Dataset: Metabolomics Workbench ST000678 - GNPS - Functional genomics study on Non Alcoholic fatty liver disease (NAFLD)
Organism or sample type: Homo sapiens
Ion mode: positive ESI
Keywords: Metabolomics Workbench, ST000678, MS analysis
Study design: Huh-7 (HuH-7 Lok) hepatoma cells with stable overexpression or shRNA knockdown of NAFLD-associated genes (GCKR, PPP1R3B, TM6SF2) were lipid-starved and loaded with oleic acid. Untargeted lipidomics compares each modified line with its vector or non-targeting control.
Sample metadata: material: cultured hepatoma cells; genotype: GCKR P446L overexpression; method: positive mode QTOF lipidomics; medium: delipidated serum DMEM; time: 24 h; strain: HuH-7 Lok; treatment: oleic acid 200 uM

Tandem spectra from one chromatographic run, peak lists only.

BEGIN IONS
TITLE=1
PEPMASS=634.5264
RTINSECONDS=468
617.5131 100
599.4971 91
361.2673 81
311.2616 71
617.4083 52
291.2345 43
133.0838 36
339.2854 34
313.2725 29
365.3012 28
247.2050 28
311.2436 24
337.2885 20
617.4387 14
89.0612 13
269.2210 12
265.2479 12
219.2153 11
289.2476 9
616.6295 9
617.4550 9
149.1194 9
265.1709 9
363.2950 7
149.1323 7
271.2419 6
177.1117 5
616.5892 5
END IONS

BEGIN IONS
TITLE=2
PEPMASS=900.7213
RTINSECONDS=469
842.6594 100
184.0720 7
END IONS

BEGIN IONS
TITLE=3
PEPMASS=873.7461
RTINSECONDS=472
815.6983 100
184.0729 12
688.6298 3
786.6010 2
END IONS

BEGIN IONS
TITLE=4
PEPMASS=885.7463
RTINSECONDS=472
827.6969 100
885.7436 19
184.0731 12
825.6605 8
824.6832 3
607.4470 3
809.6663 2
END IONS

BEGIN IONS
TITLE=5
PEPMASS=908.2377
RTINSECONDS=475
908.2357 100
371.1010 17
355.0689 15
445.1177 11
429.0889 8
341.0186 6
490.3567 6
281.0527 5
266.9987 3
521.1140 2
430.3268 2
823.6693 1
519.1251 1
430.3473 1
503.1083 1
223.0656 1
785.1230 1
297.0806 1
519.1525 1
297.0944 1
371.1285 1
207.0304 1
848.6212 1
848.6382 1
813.3476 1
801.1698 1
630.5313 1
630.4985 1
END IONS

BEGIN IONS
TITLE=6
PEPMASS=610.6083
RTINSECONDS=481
575.5064 100
339.2891 67
311.2596 41
313.2773 18
341.3015 15
593.5150 11
355.0738 8
337.2744 6
610.6007 6
603.5540 6
592.4968 4
603.5133 4
592.6090 3
593.5461 3
577.5231 3
603.5364 3
577.4987 3
237.2361 3
270.2437 3
END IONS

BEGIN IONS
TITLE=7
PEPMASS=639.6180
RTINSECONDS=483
604.5349 100
340.2921 75
339.2884 74
622.5453 22
603.5336 11
265.2528 8
266.2564 7
606.1501 6
606.5196 6
247.2421 4
248.2457 4
605.9549 3
605.5663 3
135.1172 3
602.6144 3
121.1018 3
313.2746 2
314.2775 2
149.1326 2
END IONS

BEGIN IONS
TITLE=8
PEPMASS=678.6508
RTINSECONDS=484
661.5680 100
643.5576 99
340.2933 39
339.2933 34
341.2957 31
378.3066 30
379.3188 29
59.0627 22
661.4764 18
377.3058 17
381.2986 16
197.0811 15
602.5892 13
660.6587 12
286.2680 11
287.2703 10
379.2920 9
304.2864 9
661.5181 9
303.2688 9
642.5928 8
325.2736 8
661.6123 8
326.2805 7
198.0854 6
660.6246 6
184.0711 6
661.4338 5
END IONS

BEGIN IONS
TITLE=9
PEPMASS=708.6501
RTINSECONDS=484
708.6453 100
88.1136 48
88.0781 7
607.3912 4
673.5731 3
663.4432 3
184.0750 2
593.5191 2
339.2932 2
321.2155 2
663.4659 2
495.2783 2
648.4829 2
643.5288 2
607.4287 1
706.4174 1
691.5734 1
607.3557 1
551.3381 1
509.3003 1
END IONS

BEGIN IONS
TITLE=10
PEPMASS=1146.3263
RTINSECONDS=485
1146.3236 100
355.0704 14
371.0997 13
429.0878 11
1111.3003 7
445.1189 7
503.1089 4
341.0201 4
1111.2627 4
281.0521 3
519.1404 2
1095.2729 2
836.1667 2
835.6755 2
267.0006 1
221.0867 1
223.0655 1
741.2053 1
1095.2202 1
577.1243 1
873.1897 1
415.0417 1
1142.6840 1
369.1162 1
889.2103 1
889.2551 1
297.0839 1
651.1497 1
END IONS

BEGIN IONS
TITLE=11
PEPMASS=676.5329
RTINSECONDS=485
339.2889 100
641.5491 96
659.5577 88
377.3045 69
303.2677 18
285.2558 10
325.2736 7
197.0811 6
391.3198 5
658.6481 4
205.1950 3
351.2871 3
265.2560 2
365.3036 2
379.3215 2
567.5156 2
END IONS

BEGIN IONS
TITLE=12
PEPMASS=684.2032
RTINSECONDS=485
684.2018 100
429.0866 30
341.0168 17
355.0694 11
221.0833 5
281.0494 3
207.0312 3
266.9960 2
400.9831 2
295.1051 2
489.0584 1
147.0667 1
475.0044 1
682.0182 1
END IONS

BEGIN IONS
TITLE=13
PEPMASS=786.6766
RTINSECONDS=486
184.0729 100
624.6275 69
606.6138 48
784.0977 3
END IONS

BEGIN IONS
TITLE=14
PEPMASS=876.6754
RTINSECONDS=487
876.6779 100
818.6788 15
735.6225 10
577.5178 9
184.0741 8
603.5323 4
859.7725 1
817.6057 1
575.5142 1
817.6909 1
789.6214 1
449.4001 1
691.6397 1
END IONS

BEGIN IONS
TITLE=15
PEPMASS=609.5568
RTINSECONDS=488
591.5307 100
339.2901 42
327.2892 41
591.5948 13
367.3245 4
265.2526 3
353.3218 2
279.2899 2
299.2597 2
END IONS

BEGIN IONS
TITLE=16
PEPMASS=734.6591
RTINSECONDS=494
184.0730 100
734.6656 45
88.1129 32
617.5987 12
674.4655 7
674.4959 6
628.6039 6
609.2507 6
629.5972 5
647.6091 5
717.5970 5
646.6131 4
336.1834 4
610.5909 4
639.3182 3
END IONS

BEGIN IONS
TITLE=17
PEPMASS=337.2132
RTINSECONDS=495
59.0628 100
337.2121 56
279.0892 4
302.2916 3
254.1534 3
84.0866 2
END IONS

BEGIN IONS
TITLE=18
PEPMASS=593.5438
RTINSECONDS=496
593.5406 100
310.3078 10
309.3199 5
312.2966 5
311.2951 5
327.3330 3
575.5864 3
311.2589 2
236.2325 2
339.3099 1
254.2524 1
449.3498 1
265.2469 1
575.5161 1
450.3511 1
450.3751 1
449.3752 1
111.1192 1
END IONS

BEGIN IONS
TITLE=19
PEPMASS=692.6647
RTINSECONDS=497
657.5706 100
675.5806 97
340.2925 51
392.3242 30
339.2888 30
393.3260 29
341.2947 27
414.2673 19
391.3193 17
413.2643 15
59.0627 14
577.5160 13
318.2867 9
301.1414 8
616.6063 6
302.1463 6
366.3124 5
300.2740 5
367.3107 4
656.5545 4
317.2842 4
365.3003 4
583.5421 4
656.6161 3
319.2936 3
674.6271 3
301.2789 3
368.3277 2
END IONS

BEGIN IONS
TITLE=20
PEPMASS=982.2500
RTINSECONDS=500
982.2530 100
371.1027 14
355.0694 12
445.1182 8
429.0896 6
281.0512 4
341.0193 3
895.6891 2
297.0823 2
670.5424 1
519.1424 1
503.1018 1
223.0656 1
266.9995 1
924.7355 1
669.5464 1
415.0411 1
END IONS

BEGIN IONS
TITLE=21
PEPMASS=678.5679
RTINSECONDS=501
643.5636 100
379.3159 50
661.5788 39
339.2894 36
409.3310 31
327.2895 20
391.3191 14
573.4851 11
353.3051 6
393.3330 5
669.5503 5
325.2721 4
365.3043 4
317.2797 3
661.4413 3
642.6381 3
660.6493 3
342.3062 2
367.3253 2
351.2866 2
381.3352 2
299.2733 2
343.3131 2
END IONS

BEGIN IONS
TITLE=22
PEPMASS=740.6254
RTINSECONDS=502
740.6244 100
467.3714 36
705.5731 22
723.5871 21
551.5048 14
599.5024 7
367.3198 5
413.3018 3
365.3008 3
339.2766 3
417.3358 2
439.3478 2
680.5419 2
155.1060 1
723.6412 1
363.2789 1
415.3203 1
471.3837 1
325.2863 1
565.4844 1
225.1636 1
175.1479 1
121.0987 1
705.6351 1
199.1539 1
END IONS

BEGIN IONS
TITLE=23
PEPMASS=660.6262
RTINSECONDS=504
642.6166 100
660.6215 80
276.2680 25
624.6073 12
294.2785 6
262.2516 4
264.2663 2
END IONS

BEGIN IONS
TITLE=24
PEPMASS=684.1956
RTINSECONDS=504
684.2017 100
429.0874 22
341.0180 13
355.0723 9
221.0826 4
281.0473 2
400.9807 2
147.0653 2
207.0282 2
295.0974 1
445.1205 1
324.9919 1
266.9984 1
682.0178 1
651.1490 1
648.6308 1
666.6447 1
371.1034 1
475.0069 1
667.4703 1
73.0478 1
END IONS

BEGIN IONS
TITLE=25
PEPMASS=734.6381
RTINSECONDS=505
184.0724 100
88.1128 44
732.2263 7
430.3609 4
125.0024 4
185.0762 3
609.2529 3
699.5940 3
END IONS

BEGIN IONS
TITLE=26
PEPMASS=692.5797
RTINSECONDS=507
657.5671 100
675.5814 51
368.3233 29
395.3148 29
414.2673 18
369.3242 18
367.3192 16
577.5178 13
601.5137 12
393.3072 11
413.2656 10
630.6100 8
656.5779 7
289.2501 5
339.2903 5
301.1407 4
272.2478 4
364.2937 4
290.2541 4
423.3718 4
302.1480 4
340.2923 4
365.2973 4
421.3357 3
315.2748 3
341.2992 3
363.2862 3
314.2769 3
END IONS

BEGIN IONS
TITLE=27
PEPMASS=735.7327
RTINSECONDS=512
735.7272 100
88.1136 19
630.6095 9
184.0738 8
648.6296 6
630.6348 4
675.5187 3
631.5833 3
264.2629 2
59.0620 2
733.3736 1
612.6237 1
321.2148 1
185.0748 1
262.2537 1
700.5779 1
644.6144 1
END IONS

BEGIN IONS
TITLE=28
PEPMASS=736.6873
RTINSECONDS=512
88.1135 100
631.6291 57
701.5681 55
630.6178 43
648.6068 15
74.0987 14
184.0725 14
649.6371 13
89.1176 12
431.3055 12
719.6427 11
613.6102 10
431.2768 9
336.1848 9
719.5664 9
339.2962 8
676.4826 8
654.6295 7
676.5159 7
88.0777 6
185.0701 6
59.0639 6
263.2563 5
179.0025 5
719.4704 5
392.1947 4
676.4660 4
676.5367 4
END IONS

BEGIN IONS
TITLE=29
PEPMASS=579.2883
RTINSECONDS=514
301.1411 100
579.2947 16
END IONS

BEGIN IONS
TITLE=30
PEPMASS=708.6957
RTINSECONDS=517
708.6956 100
59.0628 11
603.5211 3
663.4559 2
411.3387 2
410.3362 2
409.3252 2
632.6272 2
645.6377 1
650.6299 1
650.6581 1
607.3912 1
408.3221 1
551.3310 1
706.3340 1
607.6299 1
663.6314 1
END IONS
